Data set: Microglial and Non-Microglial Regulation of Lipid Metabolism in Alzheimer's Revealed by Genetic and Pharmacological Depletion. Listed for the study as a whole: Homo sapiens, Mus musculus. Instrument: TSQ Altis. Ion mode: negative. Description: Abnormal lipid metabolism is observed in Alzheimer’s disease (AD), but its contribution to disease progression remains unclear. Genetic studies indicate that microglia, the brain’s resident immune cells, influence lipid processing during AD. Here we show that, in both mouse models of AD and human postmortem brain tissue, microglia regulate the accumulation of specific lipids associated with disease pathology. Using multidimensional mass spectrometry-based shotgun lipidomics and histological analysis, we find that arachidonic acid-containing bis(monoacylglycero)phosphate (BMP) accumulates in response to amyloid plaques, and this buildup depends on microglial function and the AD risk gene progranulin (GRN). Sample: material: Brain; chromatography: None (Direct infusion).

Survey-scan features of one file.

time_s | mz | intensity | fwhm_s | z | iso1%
50 | 963.4 | 4.5e4 | 4 | 1 | 47
50 | 994.4 | 3.7e4 | 6 | - | -
50 | 797.7 | 3.6e4 | 3 | - | -
50 | 917.9 | 3.5e4 | 8 | - | -
50 | 875.2 | 3.4e4 | 12 | - | -
50 | 903.1 | 3.2e4 | 5 | 1 | 70
50 | 939.5 | 3.2e4 | 5 | - | -
50 | 805.3 | 3.1e4 | 4 | - | -
50 | 942.4 | 3.1e4 | 14 | - | -
50 | 717.0 | 3.0e4 | 8 | - | -
50 | 990.0 | 3.0e4 | 3 | - | -
50 | 741.2 | 2.8e4 | 6 | - | -
50 | 915.1 | 2.8e4 | 8 | - | -
50 | 868.4 | 2.7e4 | 3 | - | -
50 | 667.4 | 2.7e4 | 5 | - | -
50 | 983.3 | 2.4e4 | 10 | - | -
50 | 643.2 | 2.4e4 | 16 | - | -
50 | 960.4 | 2.3e4 | 9 | - | -
50 | 604.1 | 2.3e4 | 3 | - | -
50 | 800.2 | 2.2e4 | 10 | - | -
50 | 953.7 | 2.2e4 | 10 | - | -
50 | 672.2 | 2.2e4 | 4 | - | -
50 | 948.3 | 2.0e4 | 10 | - | -
50 | 839.8 | 1.9e4 | 6 | - | -
51 | 994.9 | 2.6e4 | 7 | - | -
51 | 807.3 | 2.5e4 | 10 | - | -
51 | 930.6 | 2.4e4 | 10 | - | -
51 | 832.0 | 2.1e4 | 10 | - | -
51 | 827.6 | 2.1e4 | 6 | - | -
51 | 854.9 | 2.1e4 | 4 | - | -
51 | 961.1 | 2.0e4 | 8 | - | -
51 | 849.6 | 3.6e4 | 5 | - | -
51 | 936.8 | 3.5e4 | 3 | - | -
51 | 635.1 | 2.8e4 | 8 | - | -
51 | 759.6 | 2.8e4 | 3 | - | -
51 | 714.2 | 2.6e4 | 3 | - | -
51 | 639.3 | 2.4e4 | 8 | - | -
51 | 876.7 | 2.0e4 | 4 | - | -
51 | 715.5 | 1.9e4 | 6 | - | -
51 | 945.7 | 1.9e4 | 6 | - | -
52 | 743.1 | 3.1e4 | 7 | - | -
52 | 761.5 | 2.3e4 | 8 | - | -
53 | 788.9 | 4.1e4 | 8 | - | -
53 | 833.9 | 4.0e4 | 3 | - | -
53 | 860.6 | 2.5e4 | 10 | - | -
53 | 781.3 | 2.4e4 | 7 | - | -
53 | 908.1 | 2.4e4 | 10 | - | -
53 | 602.7 | 2.3e4 | 5 | - | -
54 | 688.3 | 5.3e4 | 9 | - | -
54 | 722.2 | 3.1e4 | 5 | - | -
54 | 765.8 | 2.6e4 | 4 | - | -
54 | 757.1 | 2.2e4 | 13 | - | -
54 | 973.3 | 2.2e4 | 4 | - | -
55 | 942.6 | 2.0e4 | 5 | - | -
55 | 718.4 | 2.1e4 | 11 | - | -
55 | 904.7 | 2.1e4 | 7 | - | -
55 | 911.6 | 2.0e4 | 13 | - | -
55 | 855.3 | 1.9e4 | 4 | - | -
56 | 758.4 | 3.0e4 | 5 | - | -
56 | 604.3 | 2.3e4 | 3 | - | -
